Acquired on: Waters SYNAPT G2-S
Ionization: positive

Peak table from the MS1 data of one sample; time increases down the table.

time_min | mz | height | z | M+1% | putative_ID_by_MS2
2.21 | 144.081 | 9.2e4 | - | - |
2.21 | 395.094 | 8.5e4 | - | - |
2.21 | 231.063 | 7.0e4 | 1 | 13 |
2.21 | 340.175 | 4.3e4 | 1 | 19 |
2.21 | 149.060 | 4.2e4 | - | - |
2.21 | 179.070 | 4.2e4 | - | - |
2.21 | 217.097 | 4.2e4 | - | - |
2.21 | 137.060 | 3.4e4 | - | - |
2.21 | 119.049 | 3.0e4 | - | - |
2.21 | 192.104 | 2.8e4 | - | - |
2.21 | 219.063 | 2.5e4 | - | - |
2.21 | 131.049 | 1.9e4 | - | - |
2.21 | 393.078 | 1.9e4 | - | - |
2.21 | 401.140 | 1.8e4 | - | - |
2.21 | 276.084 | 1.5e4 | - | - |
2.21 | 191.070 | 1.4e4 | - | - |
2.21 | 263.102 | 1.4e4 | - | - |
2.21 | 397.108 | 1.4e4 | - | - |
2.21 | 152.071 | 1.4e4 | - | - |
2.21 | 263.139 | 1.3e4 | - | - |
2.21 | 342.190 | 1.3e4 | - | - |
2.21 | 203.081 | 1.2e4 | - | - |
2.21 | 192.066 | 9.7e3 | - | - |
2.21 | 379.099 | 8.9e3 | - | - |
2.21 | 429.171 | 7.9e3 | - | - |
2.21 | 225.123 | 7.0e3 | - | - |
2.21 | 145.064 | 5.5e3 | - | - |
2.29 | 130.050 | 1.5e6 | - | - |
2.29 | 265.118 | 9.5e5 | - | - | C13H16N2O4 [M+H]+
2.29 | 248.092 | 2.7e5 | - | - |
2.29 | 136.076 | 2.1e5 | - | - |
2.29 | 129.066 | 2.0e5 | - | - |
2.29 | 247.108 | 1.5e5 | - | - |
2.29 | 147.077 | 1.0e5 | - | - |
2.29 | 219.113 | 4.6e4 | - | - |
2.29 | 220.097 | 3.5e4 | - | - |
2.29 | 243.134 | 2.7e4 | - | - |
2.29 | 300.180 | 2.0e4 | - | - |
2.29 | 163.075 | 8.4e3 | - | - |
2.29 | 244.098 | 8.4e3 | - | - |
2.29 | 220.061 | 6.0e3 | - | - |
2.29 | 202.086 | 6.0e3 | - | - |
2.29 | 266.139 | 5.4e3 | - | - |
2.35 | 118.065 | 4.7e5 | - | - |
2.35 | 177.055 | 4.3e5 | 1 | 9 |
2.35 | 145.028 | 2.3e5 | - | - |
2.35 | 274.068 | 1.3e5 | - | - |
2.35 | 123.044 | 2.2e4 | - | - |
2.35 | 425.176 | 1.6e4 | - | - |
2.35 | 330.190 | 1.1e4 | - | - |
2.35 | 180.065 | 8.1e3 | - | - |
2.35 | 313.161 | 5.4e3 | - | - |
2.43 | 130.065 | 2.9e5 | 1 | 8 |
2.43 | 158.060 | 5.2e4 | - | - | C10H8NO+
2.43 | 285.130 | 3.3e4 | - | - |
2.43 | 292.156 | 2.7e4 | - | - |
2.43 | 431.219 | 1.6e4 | - | - |
2.43 | 309.141 | 8.3e3 | - | - |
2.43 | 306.134 | 6.4e3 | - | - |
2.43 | 263.089 | 6.4e3 | - | - |
2.49 | 283.115 | 2.1e5 | - | - |
2.49 | 302.196 | 1.6e5 | - | - |
2.49 | 326.194 | 4.7e4 | - | - |
2.49 | 280.120 | 1.6e4 | - | - |
2.49 | 480.184 | 1.4e4 | - | - |
2.49 | 188.071 | 1.1e4 | - | - |
2.49 | 342.189 | 1.0e4 | - | - |
2.49 | 160.076 | 9.6e3 | - | - |
2.49 | 262.109 | 9.4e3 | - | - |
2.49 | 107.049 | 9.3e3 | - | - |
2.49 | 190.085 | 7.9e3 | - | - |
2.49 | 174.055 | 7.9e3 | - | - |
2.49 | 189.054 | 7.3e3 | - | - |
2.55 | 381.116 | 8.3e4 | 1 | 18 |
2.55 | 269.135 | 3.8e4 | - | - |
2.55 | 239.089 | 3.4e4 | - | - |
2.55 | 205.085 | 1.8e4 | - | - |
2.55 | 144.081 | 1.2e4 | - | - |
2.55 | 146.060 | 1.1e4 | - | - |
2.55 | 309.131 | 8.2e3 | - | - |
2.55 | 235.131 | 7.2e3 | - | - |
2.55 | 367.135 | 6.4e3 | - | - |
2.55 | 469.202 | 6.2e3 | - | - |
2.64 | 225.110 | 1.7e5 | - | - |
2.64 | 369.151 | 8.4e4 | - | - |
2.64 | 328.211 | 2.8e4 | 1 | 20 |
2.64 | 199.021 | 1.6e4 | - | - |
2.64 | 135.044 | 1.5e4 | - | - |
2.64 | 350.086 | 1.2e4 | - | - |
2.64 | 170.060 | 9.5e3 | - | - |
2.64 | 149.096 | 9.2e3 | - | - |
2.64 | 371.165 | 8.1e3 | - | - |
2.64 | 373.145 | 7.7e3 | - | - |
2.64 | 242.080 | 7.4e3 | - | - |
2.64 | 208.096 | 7.3e3 | - | - |
2.64 | 250.106 | 7.2e3 | - | - |
2.64 | 210.111 | 6.0e3 | - | - |
2.64 | 355.136 | 5.3e3 | - | - |
2.69 | 319.125 | 1.1e5 | - | - |
2.69 | 425.140 | 1.1e5 | 1 | 18 |
2.69 | 374.083 | 1.0e5 | - | - |
2.69 | 211.144 | 5.3e4 | - | - |
2.69 | 387.125 | 1.7e4 | - | - |
2.69 | 297.144 | 1.5e4 | - | - |
2.69 | 330.227 | 1.5e4 | - | - |
2.69 | 176.070 | 1.4e4 | - | - |
2.69 | 357.115 | 1.1e4 | - | - |
2.69 | 453.206 | 8.6e3 | - | - |
2.69 | 423.161 | 8.5e3 | - | - |
2.69 | 119.086 | 6.5e3 | - | - |
2.69 | 371.130 | 5.9e3 | - | - |
2.78 | 237.073 | 1.8e5 | - | - |
2.78 | 451.192 | 8.1e4 | 1 | 20 | C21H32NaO9+
2.78 | 206.079 | 3.3e4 | - | - |
2.78 | 267.120 | 2.8e4 | - | - |
2.78 | 177.127 | 2.7e4 | - | - |
2.78 | 198.052 | 2.6e4 | - | - |
2.78 | 429.210 | 1.9e4 | - | - |
2.78 | 411.199 | 1.7e4 | - | - |
2.78 | 109.065 | 7.0e3 | - | - |
2.78 | 388.231 | 5.7e3 | - | - |
2.84 | 151.075 | 1.7e4 | - | - |
2.84 | 193.086 | 1.7e4 | - | - |
2.84 | 304.154 | 5.2e3 | - | - |
2.92 | 321.094 | 8.9e4 | - | - |
2.92 | 279.131 | 6.9e4 | - | - |
2.92 | 257.150 | 5.1e4 | - | - |
2.92 | 181.086 | 3.5e4 | - | - |
2.92 | 344.206 | 2.0e4 | - | - |
2.92 | 137.060 | 1.6e4 | - | - |
2.92 | 407.094 | 1.6e4 | - | - |
2.92 | 409.109 | 1.5e4 | - | - |
2.92 | 233.079 | 1.5e4 | - | - |
2.92 | 419.094 | 1.3e4 | - | - |
2.92 | 379.099 | 1.3e4 | - | - |
2.92 | 359.131 | 1.3e4 | - | - |
2.92 | 203.069 | 1.2e4 | - | - |
2.92 | 427.192 | 1.1e4 | - | - |
2.92 | 240.123 | 7.9e3 | - | - |
2.92 | 145.064 | 7.0e3 | - | - |
2.92 | 307.115 | 6.9e3 | - | - |
2.92 | 219.101 | 6.5e3 | - | - |
2.92 | 296.150 | 6.1e3 | - | - |
2.92 | 209.080 | 5.7e3 | - | - |
2.98 | 403.156 | 1.0e5 | - | - |
2.98 | 399.125 | 4.0e4 | - | - |
2.98 | 316.211 | 2.2e4 | - | - |
2.98 | 223.094 | 1.8e4 | 1 | 12 |
2.98 | 357.151 | 1.7e4 | - | - |
2.98 | 221.078 | 1.5e4 | - | - |
2.98 | 471.218 | 1.4e4 | - | - |
2.98 | 227.126 | 1.3e4 | - | - |
2.98 | 171.080 | 6.7e3 | - | - |
3.04 | 239.089 | 9.3e4 | - | - |
3.04 | 217.159 | 3.2e4 | - | - |
3.04 | 225.110 | 2.2e4 | - | - |
3.04 | 193.049 | 1.5e4 | - | - |
3.04 | 469.167 | 1.5e4 | - | - |
3.04 | 467.151 | 1.5e4 | - | - |
3.04 | 427.155 | 9.0e3 | - | - |
3.04 | 417.150 | 8.4e3 | - | - |
3.04 | 547.197 | 7.3e3 | - | - |
3.04 | 359.147 | 7.3e3 | - | - |
3.04 | 411.200 | 7.2e3 | - | - |
3.04 | 120.081 | 7.2e3 | - | - |
3.04 | 407.129 | 5.3e3 | - | - |
3.12 | 425.140 | 7.9e4 | - | - |
3.12 | 383.130 | 4.1e4 | 1 | 18 |
3.12 | 405.114 | 2.1e4 | - | - |
3.12 | 291.130 | 1.9e4 | - | - |
3.12 | 265.105 | 1.4e4 | - | - |
3.12 | 209.116 | 1.4e4 | - | - |
3.12 | 249.110 | 1.3e4 | 1 | 17 |
3.12 | 191.106 | 1.3e4 | - | - |
3.12 | 207.100 | 9.9e3 | - | - |
3.12 | 395.132 | 8.1e3 | - | - |
3.12 | 323.157 | 8.0e3 | - | - |
3.12 | 463.156 | 7.8e3 | - | - |
3.12 | 163.112 | 6.0e3 | - | - |
3.12 | 269.148 | 5.4e3 | - | - |
3.12 | 399.164 | 5.4e3 | - | - |
3.18 | 191.070 | 2.7e5 | - | - | C11H11O3+
3.18 | 288.084 | 5.5e4 | - | - |
3.18 | 247.096 | 3.2e4 | - | - |
3.18 | 163.075 | 2.6e4 | - | - |
3.18 | 229.084 | 6.8e3 | - | - |
3.26 | 387.161 | 9.3e4 | 1 | 18 | C16H28NaO9+
3.26 | 311.147 | 2.6e4 | 1 | 16 |
3.26 | 483.145 | 1.7e4 | - | - |
3.26 | 293.137 | 1.2e4 | - | - |
3.26 | 235.058 | 8.2e3 | - | - |
3.26 | 130.065 | 8.1e3 | - | - |
3.26 | 295.151 | 7.1e3 | - | - |
3.26 | 219.065 | 6.0e3 | - | - |
3.26 | 211.130 | 5.3e3 | - | - |
3.26 | 275.127 | 5.3e3 | - | - |
3.32 | 385.145 | 2.7e4 | 1 | 17 |
3.32 | 473.197 | 8.4e3 | - | - |
3.32 | 381.115 | 8.2e3 | - | - |
3.32 | 287.146 | 8.1e3 | - | - |
3.40 | 239.138 | 4.9e4 | - | - |
3.40 | 346.221 | 2.9e4 | - | - |
3.40 | 277.104 | 8.7e3 | - | - |
3.40 | 449.176 | 8.3e3 | - | - |
3.46 | 188.070 | 2.5e4 | - | - |
3.46 | 332.242 | 2.0e4 | 1 | 20 |
3.46 | 203.070 | 9.0e3 | - | - |
3.46 | 450.175 | 8.3e3 | - | - |
3.46 | 135.044 | 7.8e3 | - | - |
3.46 | 239.125 | 7.4e3 | - | - |
3.46 | 209.079 | 6.3e3 | - | - |
3.46 | 469.176 | 5.5e3 | - | - |
3.52 | 330.136 | 7.0e4 | 1 | 16 |
3.52 | 411.197 | 2.2e4 | 1 | 23 |
3.52 | 417.187 | 1.7e4 | - | - |
3.52 | 371.166 | 1.7e4 | 1 | 17 |
3.52 | 462.231 | 1.6e4 | 1 | 29 |
3.52 | 221.079 | 1.6e4 | - | - |
3.52 | 272.185 | 1.4e4 | - | - |
3.52 | 337.089 | 1.0e4 | - | - |
3.52 | 341.174 | 9.9e3 | - | - |
3.52 | 181.086 | 8.8e3 | - | - |
3.52 | 295.096 | 5.5e3 | - | - |
3.60 | 170.060 | 2.8e5 | - | - |
3.60 | 302.195 | 2.6e4 | - | - |
3.60 | 431.166 | 2.5e4 | - | - |
3.60 | 225.109 | 1.5e4 | - | - |
3.60 | 328.211 | 1.3e4 | 1 | 34 |
3.60 | 115.054 | 1.2e4 | - | - |
3.60 | 199.021 | 1.1e4 | - | - |
3.60 | 151.075 | 7.2e3 | - | - |
3.60 | 547.197 | 6.1e3 | - | - |
3.60 | 391.098 | 5.8e3 | - | - |
3.65 | 267.121 | 1.8e4 | - | - |
3.65 | 407.167 | 1.0e4 | - | - |
3.73 | 383.130 | 6.7e4 | 1 | 16 |
3.73 | 483.145 | 4.3e4 | 1 | 21 |
3.73 | 130.065 | 2.1e4 | - | - |
3.73 | 387.161 | 1.7e4 | 1 | 17 |
3.73 | 207.100 | 1.3e4 | - | - |
3.73 | 307.115 | 7.3e3 | - | - |
3.73 | 165.055 | 6.5e3 | - | - |
3.73 | 211.131 | 5.9e3 | - | - |
3.73 | 379.099 | 5.3e3 | - | - |
3.79 | 449.140 | 1.7e5 | - | - |
3.79 | 131.049 | 1.2e5 | - | - | C9H7O+
3.79 | 103.054 | 7.1e4 | - | - |
3.79 | 354.226 | 3.9e4 | - | - |
3.79 | 193.120 | 3.7e4 | - | - |
3.79 | 233.116 | 1.6e4 | - | - |
3.79 | 481.130 | 1.6e4 | 1 | 24 |
3.79 | 118.065 | 1.1e4 | - | - |
3.79 | 251.126 | 9.7e3 | 1 | 17 |
3.79 | 137.060 | 7.4e3 | - | - |
3.79 | 253.140 | 6.1e3 | - | - |
3.79 | 497.123 | 5.9e3 | - | - |
3.87 | 421.110 | 5.5e3 | - | - |
3.87 | 269.135 | 5.3e3 | - | - |
3.93 | 273.075 | 6.3e4 | - | - |
3.93 | 373.163 | 1.2e4 | 1 | 24 |
3.93 | 431.166 | 1.2e4 | - | - |
3.93 | 425.142 | 1.1e4 | - | - |
3.93 | 217.031 | 5.3e3 | - | - |
3.99 | 358.221 | 6.1e3 | - | - |
4.07 | 451.192 | 1.3e4 | - | - |
4.07 | 365.120 | 1.1e4 | - | - |
4.07 | 473.197 | 5.3e3 | - | - |
4.13 | 509.160 | 1.3e5 | 1 | 22 |
4.13 | 197.081 | 5.5e4 | - | - |
4.13 | 161.060 | 2.7e4 | - | - | C10H9O2+
4.13 | 333.130 | 1.9e4 | - | - |
4.13 | 265.104 | 1.6e4 | 1 | 14 |
4.13 | 133.065 | 8.5e3 | - | - |
4.13 | 525.128 | 7.5e3 | - | - |
4.13 | 467.151 | 7.0e3 | - | - |
4.13 | 153.127 | 6.7e3 | - | - |
4.13 | 397.145 | 6.2e3 | - | - |
4.21 | 328.211 | 1.0e4 | - | - |
4.21 | 409.146 | 1.0e4 | 1 | 22 |
4.21 | 351.084 | 5.8e3 | - | - |
4.27 | 369.151 | 6.1e5 | 1 | 15 |
4.27 | 519.218 | 4.0e4 | - | - |
4.27 | 311.148 | 3.1e4 | 1 | 17 | C16H23O6+
4.27 | 423.124 | 2.5e4 | - | - |
4.27 | 285.184 | 1.9e4 | - | - |
4.27 | 385.121 | 1.4e4 | - | - |
4.27 | 391.132 | 1.4e4 | - | - |
4.27 | 193.062 | 1.3e4 | - | - |
4.27 | 505.238 | 1.3e4 | - | - |
4.27 | 135.117 | 1.0e4 | - | - |
4.27 | 193.120 | 9.9e3 | - | - |
4.27 | 265.143 | 9.7e3 | - | - |
4.27 | 184.057 | 9.4e3 | - | - |
4.27 | 400.080 | 8.7e3 | 1 | 35 |
4.27 | 107.085 | 7.3e3 | - | - |
4.27 | 247.132 | 6.2e3 | - | - |
4.35 | 293.146 | 9.2e5 | - | - |
4.35 | 271.165 | 3.3e5 | - | - |
4.35 | 130.065 | 1.7e5 | - | - |
4.35 | 429.171 | 1.3e5 | - | - |
4.35 | 130.050 | 5.5e4 | - | - |
4.35 | 254.138 | 4.0e4 | - | - |
4.35 | 125.096 | 3.4e4 | - | - |
4.35 | 147.077 | 2.9e4 | - | - |
4.35 | 129.066 | 2.7e4 | - | - |
4.35 | 315.128 | 1.7e4 | - | - |
4.35 | 295.152 | 1.3e4 | 1 | 13 |
4.35 | 276.120 | 9.5e3 | - | - |
4.35 | 445.139 | 7.0e3 | - | - |
4.35 | 267.120 | 5.9e3 | - | - |
4.41 | 409.181 | 1.4e4 | - | - |
4.41 | 372.170 | 9.9e3 | - | - |
4.41 | 253.141 | 7.2e3 | - | - |
4.47 | 203.070 | 5.4e3 | - | - |
4.55 | 369.151 | 4.1e5 | 1 | 15 |
4.55 | 328.211 | 1.8e4 | 1 | 19 |
4.55 | 311.148 | 1.8e4 | - | - | C16H23O6+
4.55 | 391.133 | 1.5e4 | 1 | 19 |
4.55 | 533.234 | 1.3e4 | - | - |
4.55 | 193.121 | 8.5e3 | - | - |
4.55 | 400.080 | 7.1e3 | - | - |
4.55 | 265.142 | 6.1e3 | - | - |
4.55 | 269.135 | 6.0e3 | - | - |
4.61 | 253.154 | 8.9e3 | - | - |
4.69 | 285.184 | 3.2e4 | - | - | C19H25O2+
4.69 | 411.161 | 2.7e4 | 1 | 16 |
4.69 | 235.131 | 9.0e3 | 1 | 16 |
4.69 | 291.120 | 8.6e3 | - | - |
4.69 | 273.109 | 5.6e3 | - | - |
4.75 | 330.227 | 5.2e4 | - | - |
4.75 | 409.182 | 8.7e3 | 1 | 21 |
4.83 | 452.190 | 4.7e4 | - | - |
4.83 | 293.137 | 1.7e4 | 1 | 16 |
4.83 | 167.070 | 7.2e3 | - | - |
4.83 | 121.065 | 6.3e3 | - | - |
4.83 | 457.204 | 5.9e3 | - | - |
4.88 | 371.166 | 1.8e4 | - | - |
4.88 | 333.130 | 1.1e4 | - | - |
4.94 | 385.146 | 9.8e3 | 1 | 22 |
4.94 | 303.085 | 6.0e3 | - | - |
5.02 | 286.201 | 8.6e5 | - | - | C15H28NO4+
5.02 | 267.120 | 1.3e5 | 1 | 11 |
5.02 | 450.174 | 7.0e4 | - | - | C22H28NO9+
5.02 | 449.176 | 2.4e4 | - | - |
5.02 | 209.117 | 9.0e3 | - | - |
5.02 | 249.110 | 7.2e3 | - | - |
5.02 | 308.183 | 5.5e3 | - | - |
5.08 | 383.132 | 8.4e3 | - | - |
5.08 | 461.103 | 8.1e3 | - | - |
5.08 | 297.167 | 6.9e3 | - | - |
5.08 | 207.101 | 5.5e3 | - | - |
5.16 | 330.226 | 4.0e4 | - | - |
5.16 | 429.171 | 8.8e3 | - | - |
5.16 | 433.182 | 5.2e3 | - | - |
5.22 | 363.104 | 7.8e4 | - | - |
5.22 | 407.163 | 8.6e3 | - | - |
5.22 | 199.021 | 7.6e3 | - | - |
5.22 | 407.129 | 5.3e3 | - | - |
5.36 | 463.155 | 2.7e5 | 1 | 19 |
5.36 | 151.075 | 5.5e4 | - | - |
5.36 | 247.132 | 2.0e4 | - | - |
5.36 | 265.142 | 1.3e4 | - | - |
5.36 | 485.138 | 6.5e3 | - | - |
5.36 | 229.122 | 5.8e3 | - | - |
5.36 | 123.080 | 5.8e3 | - | - |
5.41 | 328.211 | 1.2e4 | - | - |
5.41 | 497.139 | 7.4e3 | - | - |
5.55 | 286.201 | 1.4e4 | - | - |
5.63 | 371.166 | 2.7e5 | - | - | C16H28NaO8+
5.63 | 295.153 | 2.9e4 | 1 | 18 |
5.63 | 277.142 | 1.7e4 | - | - |
5.63 | 393.148 | 1.2e4 | - | - |
5.63 | 195.136 | 9.8e3 | - | - |
5.63 | 433.181 | 9.3e3 | 1 | 28 |
5.63 | 387.134 | 7.8e3 | - | - |
5.63 | 373.171 | 6.9e3 | - | - |
5.63 | 194.070 | 6.0e3 | - | - |
5.63 | 402.096 | 5.4e3 | - | - |
5.69 | 452.189 | 1.8e4 | - | - |
5.77 | 476.187 | 5.4e4 | - | - |
5.77 | 125.096 | 9.5e3 | - | - |
5.77 | 425.177 | 8.5e3 | 1 | 24 |
5.77 | 269.135 | 7.3e3 | - | - |
5.77 | 189.091 | 6.6e3 | - | - |
5.83 | 267.121 | 7.9e4 | - | - |
5.83 | 298.200 | 2.5e4 | - | - |
5.83 | 374.252 | 1.8e4 | - | - |
5.83 | 207.101 | 1.5e4 | - | - |
5.83 | 249.111 | 1.1e4 | - | - |
5.83 | 231.100 | 6.8e3 | - | - |
5.83 | 203.106 | 5.7e3 | - | - |
5.89 | 519.218 | 4.1e5 | - | - | C25H36NaO10+
5.89 | 330.227 | 1.4e5 | - | - |
5.89 | 331.227 | 1.4e5 | 1 | 18 |
5.89 | 565.259 | 8.9e4 | - | - |
5.89 | 349.236 | 1.9e4 | - | - |
5.89 | 365.192 | 1.5e4 | - | - |
5.89 | 450.174 | 1.5e4 | - | - |
5.89 | 199.148 | 1.2e4 | - | - |
5.89 | 343.187 | 1.2e4 | - | - |
